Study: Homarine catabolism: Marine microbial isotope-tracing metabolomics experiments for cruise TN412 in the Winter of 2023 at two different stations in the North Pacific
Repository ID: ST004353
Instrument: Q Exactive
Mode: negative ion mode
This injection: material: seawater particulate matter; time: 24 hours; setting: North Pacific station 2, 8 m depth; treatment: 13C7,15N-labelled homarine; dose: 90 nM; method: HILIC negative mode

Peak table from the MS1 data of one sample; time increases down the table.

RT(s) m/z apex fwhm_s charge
771 177.078 3.3e5 19 -
771 172.062 2.9e5 18 -
771 160.051 2.8e5 18 -
771 146.035 2.6e5 18 -
771 198.078 2.6e5 18 -
771 173.046 2.5e5 19 -
771 135.055 2.2e5 18 -
771 119.060 2.1e5 24 -
771 216.089 2.0e5 17 -
771 210.078 1.9e5 22 -
771 142.040 1.8e5 5 -
771 156.056 1.8e5 22 -
771 201.078 1.7e5 21 -
771 174.067 1.7e5 17 -
771 165.077 1.7e5 22 -
771 166.062 1.7e5 18 -
771 183.067 1.6e5 16 -
771 225.089 1.5e5 22 -
771 135.030 1.5e5 16 -
771 158.072 1.5e5 9 -
771 162.078 1.5e5 22 -
771 203.093 1.4e5 9 -
771 191.093 1.3e5 22 -
771 204.089 1.3e5 6 -
771 193.072 1.3e5 8 -
771 199.062 1.3e5 7 -
771 196.062 1.3e5 6 -
771 155.036 1.1e5 15 -
771 143.035 1.1e5 17 -
771 179.057 1.1e5 24 -
771 176.082 1.0e5 18 -
771 159.030 1.0e5 10 -
771 172.051 1.0e5 5 -
771 112.039 1.0e5 21 -
771 188.094 9.3e4 24 -
771 243.100 9.2e4 27 -
771 214.081 9.1e4 20 -
771 242.105 8.8e4 5 -
771 203.057 8.2e4 15 -
771 217.073 7.7e4 9 -
771 232.084 7.5e4 18 -
771 226.073 7.5e4 10 -
771 177.041 7.2e4 21 -
771 170.047 7.1e4 15 -
771 185.046 7.1e4 17 -
771 144.019 7.1e4 37 -
771 190.062 6.7e4 23 -
771 215.094 6.6e4 32 -
771 207.088 6.3e4 41 -
771 251.105 6.3e4 12 -
771 218.068 6.2e4 15 -
771 187.073 6.0e4 30 -
771 223.074 5.9e4 31 -
771 195.067 5.8e4 18 -
771 149.082 5.8e4 14 -
771 253.085 5.8e4 6 -
771 129.045 5.4e4 25 -
771 187.098 5.0e4 13 -
771 189.041 4.8e4 16 -
771 231.100 4.7e4 14 -
772 85.003 5.1e4 9 -
773 109.003 6.8e4 19 -
774 73.016 1.4e5 9 -
774 78.958 6.1e4 17 -
774 162.030 5.0e4 24 -
774 91.021 1.8e5 149 -
774 66.017 7.5e4 11 -
774 88.039 7.3e4 11 -
774 109.051 7.1e4 11 -
774 134.054 5.9e4 9 -
774 227.105 5.6e4 14 -
774 192.077 5.3e4 17 -
774 172.010 5.3e4 7 -
774 127.014 5.1e4 6 -
775 132.029 4.4e5 10 -
775 121.028 7.4e4 8 -
777 61.017 3.1e5 6 -
779 92.049 1.3e5 113 -
779 61.036 9.1e4 14 -
779 304.921 5.3e4 6 -
780 76.990 3.5e5 112 -
780 214.081 8.8e4 8 -
780 61.027 8.6e4 15 -
780 322.919 5.5e4 22 -
780 248.922 5.2e4 29 -
780 151.039 4.9e4 19 -
781 238.949 1.1e5 97 -
782 148.062 8.5e4 24 -
782 129.030 7.1e4 6 -
782 269.116 6.0e4 19 -
782 151.070 5.7e4 42 -
782 83.032 5.6e4 14 -
782 141.030 5.4e4 21 -
782 61.043 4.8e4 13 -
783 133.051 5.5e5 5 1
783 159.067 5.4e5 4 -
783 116.024 3.0e5 4 -
783 160.051 2.6e5 5 -
783 87.044 2.5e5 225 -
783 135.055 1.9e5 5 -
783 61.027 7.4e4 22 -
783 178.073 5.2e4 35 -
783 197.083 5.0e4 9 -
784 141.965 5.9e4 33 -
784 99.925 4.9e4 112 -
786 61.005 8.2e4 5 -
786 61.027 7.3e4 12 -
787 415.146 1.0e5 13 -
787 144.974 4.7e4 17 -
788 76.987 4.3e5 5 -
788 61.002 1.8e5 10 -
791 61.017 2.6e5 4 -
791 214.081 9.8e4 15 -
791 121.029 9.4e4 17 -
792 96.959 6.3e4 8 -
793 265.910 5.2e4 25 -
794 108.019 4.4e5 17 -
794 96.008 1.6e5 19 -
794 188.057 1.3e5 5 -
794 162.078 1.2e5 10 -
795 149.046 3.8e5 19 -
795 97.040 3.7e5 19 -
795 67.029 3.1e5 18 -
795 119.024 2.5e5 18 -
795 94.004 1.5e5 18 -
795 84.019 1.5e5 19 -
795 174.078 1.5e5 13 -
795 139.050 1.4e5 21 -
795 123.019 1.4e5 16 -
795 160.062 1.3e5 21 -
795 134.981 1.2e5 42 -
795 79.029 1.2e5 17 -
795 127.050 1.1e5 13 -
795 126.030 6.9e4 19 -
795 84.044 6.7e4 21 -
795 172.070 6.6e4 19 -
795 229.084 6.6e4 19 -
795 123.067 5.9e4 15 -
795 85.003 5.7e4 29 -
795 141.066 4.7e4 70 -
796 69.008 3.5e5 14 -
796 161.046 2.5e5 15 -
796 200.094 1.3e5 17 -
796 115.014 8.7e4 13 -
796 154.061 8.0e4 13 -
796 224.094 6.6e4 28 -
796 83.032 5.9e4 10 -
797 164.065 5.6e4 45 -
798 171.006 1.3e5 14 -
799 111.019 3.1e5 19 -
799 108.056 2.6e5 19 -
799 134.071 2.4e5 20 -
799 113.035 2.1e5 17 -
799 147.029 2.0e5 9 -
799 135.030 1.7e5 19 -
799 137.046 1.5e5 17 -
799 84.027 1.5e5 15 -
799 230.105 1.1e5 16 -
799 165.019 8.4e4 9 -
799 72.992 7.7e4 18 -
799 129.091 7.6e4 95 -
799 115.050 7.6e4 18 -
799 138.019 7.2e4 17 -
799 137.054 7.0e4 13 -
799 242.105 6.3e4 19 -
799 80.024 6.1e4 11 -
799 182.047 5.8e4 14 -
799 139.062 5.8e4 18 -
799 112.051 5.6e4 17 -
799 187.073 5.6e4 18 -
799 109.051 5.4e4 15 -
799 182.955 5.2e4 24 -
799 88.003 5.0e4 19 -
799 124.059 5.0e4 23 -
799 180.041 4.9e4 7 -
799 96.032 4.8e4 15 -
799 126.066 4.8e4 9 -
799 146.035 2.0e5 19 -
799 73.028 1.9e5 223 -
799 184.062 1.8e5 13 -
799 117.045 1.2e5 8 -
799 61.998 1.1e5 118 -
799 213.089 1.1e5 17 -
799 196.062 1.0e5 8 -
799 129.045 5.3e4 11 -
799 264.928 5.2e4 13 -
799 99.055 5.0e4 41 -
800 93.008 5.5e5 17 -
800 61.017 5.0e5 6 -
800 175.062 4.3e5 17 -
800 186.078 4.0e5 20 -
800 144.056 3.8e5 13 -
800 121.040 3.7e5 19 -
800 172.062 3.2e5 15 -
800 189.078 3.1e5 13 -
800 160.051 2.8e5 13 -
800 89.013 2.8e5 8 -
800 198.078 2.5e5 16 -
800 173.046 2.4e5 16 -
800 164.046 1.7e5 8 -
800 158.046 1.6e5 13 -
800 135.067 1.6e5 11 -
800 201.078 1.6e5 16 -
800 142.040 1.5e5 11 -
800 158.072 1.4e5 8 -
800 151.050 1.3e5 16 -
800 185.083 1.3e5 9 -
800 199.073 1.2e5 7 -
800 169.051 1.2e5 8 -
800 143.035 1.2e5 8 -
800 158.035 1.2e5 8 -
800 95.060 1.1e5 19 -
800 205.073 1.0e5 16 -
800 132.019 9.3e4 15 -
800 211.074 9.1e4 6 -
800 185.046 8.1e4 7 -
800 218.105 8.0e4 12 -
800 135.038 7.8e4 17 -
800 93.045 7.8e4 11 -
800 170.047 7.6e4 8 -
800 241.084 7.5e4 10 -
800 190.062 7.4e4 10 -
800 214.933 6.7e4 13 -
800 219.088 6.6e4 8 -
800 203.057 6.2e4 13 -
800 125.071 6.2e4 24 -
800 218.068 6.1e4 27 -
800 153.066 5.9e4 12 -
800 206.068 5.8e4 9 -
800 201.089 5.7e4 17 -
800 227.105 5.7e4 22 -
800 137.071 5.6e4 43 -
800 164.057 5.5e4 18 -
800 178.073 5.2e4 19 -
800 215.068 5.2e4 13 -
800 151.070 5.2e4 14 -
800 223.074 5.2e4 13 -
800 244.084 4.9e4 9 -
800 168.077 4.8e4 27 -
801 149.035 8.2e4 12 -
801 147.056 8.0e4 9 -
801 119.035 8.0e4 8 -
801 323.029 7.8e4 13 -
801 61.004 7.5e4 20 -
801 123.030 6.1e4 14 -
801 64.018 5.6e4 16 -
801 68.024 4.8e4 13 -
802 107.060 4.8e4 34 -
803 76.987 5.1e5 5 -
803 114.019 1.4e5 8 -
803 232.084 7.5e4 7 -
803 108.032 7.1e4 19 -
803 100.998 4.8e4 27 -
806 94.963 5.1e4 63 -
812 145.013 1.4e5 9 -
812 101.023 8.7e4 16 -
812 61.004 6.0e4 13 -
812 256.911 5.2e4 21 -
813 116.927 5.2e5 20 -
815 85.040 7.0e4 7 -
816 122.967 2.1e5 5 -
816 162.959 1.6e5 7 -
816 96.959 1.6e5 6 -
816 61.027 8.1e4 39 -
816 134.894 5.6e4 44 -
817 107.024 4.7e5 23 -
817 107.037 9.7e4 14 -
817 66.017 6.0e4 6 -
818 61.011 4.7e4 8 -
820 166.957 1.2e5 9 -
820 213.089 8.2e4 20 -
820 312.902 5.3e4 11 -
821 122.035 5.4e5 7 -
821 166.054 1.9e5 82 -
821 248.922 5.4e4 17 -
822 242.105 5.6e4 21 -
822 251.105 4.8e4 22 -
824 133.013 3.4e5 8 -
827 122.967 4.0e5 4 -
827 96.959 2.6e5 6 -
827 188.939 2.1e5 7 -
827 162.959 1.5e5 4 -
827 142.962 8.0e4 9 -
828 119.024 2.5e5 16 -
828 117.020 1.5e5 16 -
828 191.093 1.0e5 28 -
828 61.036 9.1e4 9 -
828 162.030 7.8e4 7 -
828 109.003 7.7e4 7 -
828 170.047 7.4e4 24 -
828 119.048 6.9e4 31 -
828 141.030 6.8e4 24 -
828 135.019 6.3e4 19 -
828 178.073 6.0e4 11 -
828 144.019 5.8e4 27 -
828 83.043 5.5e4 11 -
828 207.088 5.4e4 21 -
828 237.124 5.3e4 68 -
828 132.039 5.2e4 19 -
828 151.070 5.1e4 8 -
828 164.057 5.0e4 17 -
828 146.046 4.9e4 13 -
830 104.024 1.7e5 8 -
830 109.051 5.8e4 7 -
830 61.004 5.7e4 14 -
830 93.028 5.3e4 7 -
831 116.927 5.3e5 17 -
831 76.987 4.0e5 8 -
831 61.017 2.7e5 7 -
831 175.024 1.7e5 9 -
833 61.017 3.7e5 6 -
833 173.977 4.8e4 51 -
834 192.972 5.2e4 89 -
836 61.001 4.1e5 27 -
837 103.003 1.7e5 12 -
837 115.003 7.5e4 10 -
838 165.019 3.6e5 10 1
838 179.056 2.0e5 10 -
839 121.029 1.4e5 17 -
839 80.964 4.1e5 63 -
840 76.987 4.3e5 7 -
840 96.056 2.1e5 16 -
840 139.050 1.3e5 22 -
840 228.089 1.0e5 7 -
840 122.071 8.8e4 6 -
840 149.082 5.5e4 18 -
840 218.105 4.9e4 36 -
840 93.028 4.8e4 9 -
840 223.074 4.8e4 13 -
841 116.024 2.6e5 14 -
841 89.013 2.4e5 9 -
841 137.071 5.2e4 16 -
841 123.067 4.6e4 26 -
842 115.029 1.0e5 8 -
842 61.027 8.0e4 22 -
842 242.105 5.2e4 13 -
842 201.089 5.1e4 23 -
843 113.035 1.8e5 7 -
843 73.016 1.1e5 23 -
843 203.093 1.1e5 8 -
843 129.030 6.5e4 21 -
843 232.084 6.2e4 20 -
843 123.030 6.2e4 16 -
843 141.030 5.2e4 7 -
843 69.016 5.2e4 11 -
843 68.024 5.0e4 7 -
843 224.094 4.6e4 13 -
844 79.029 1.4e5 9 -
845 61.036 8.5e4 27 -
846 199.073 5.3e4 13 -
848 61.017 1.8e5 10 -
848 85.040 6.4e4 28 -
848 187.073 5.4e4 12 -
848 215.010 5.3e4 77 -
848 115.050 5.2e4 29 -
849 93.033 2.2e5 51 -
849 245.914 4.7e4 31 -
850 117.020 1.4e5 14 -
850 84.019 1.4e5 15 -
850 213.089 8.6e4 18 -
850 172.051 8.2e4 9 -
850 125.071 7.2e4 13 -
850 203.928 5.1e4 20 -
850 190.062 4.9e4 20 -
850 219.089 4.9e4 10 -
851 118.040 5.5e5 6 -
851 150.066 5.1e5 7 -
851 107.024 4.9e5 6 -
851 65.997 4.5e5 6 -
851 108.019 3.9e5 7 -
851 76.987 3.9e5 5 -
851 186.078 3.2e5 15 1
851 98.024 3.1e5 15 -
851 69.008 2.8e5 6 -
851 67.029 2.5e5 11 -
851 134.071 2.4e5 6 -
851 125.035 2.3e5 7 -
851 99.019 2.3e5 23 -
851 119.024 2.2e5 6 -
851 111.019 2.1e5 7 -
851 137.035 2.0e5 14 -
851 202.073 1.9e5 5 -
851 161.082 1.7e5 6 -
851 164.046 1.6e5 6 -
851 166.062 1.6e5 7 -
851 138.030 1.6e5 7 -
851 140.046 1.5e5 6 -
851 160.062 1.5e5 7 -
851 216.089 1.4e5 5 -
851 135.030 1.4e5 5 -
851 98.035 1.4e5 6 -
851 110.043 1.3e5 16 -
851 104.024 1.3e5 7 -
851 120.019 1.3e5 6 -
851 76.003 1.2e5 18 -
851 150.030 1.1e5 7 -
851 94.040 1.1e5 7 -
851 135.067 1.1e5 15 -
851 107.037 1.1e5 16 -
851 147.030 1.1e5 5 -
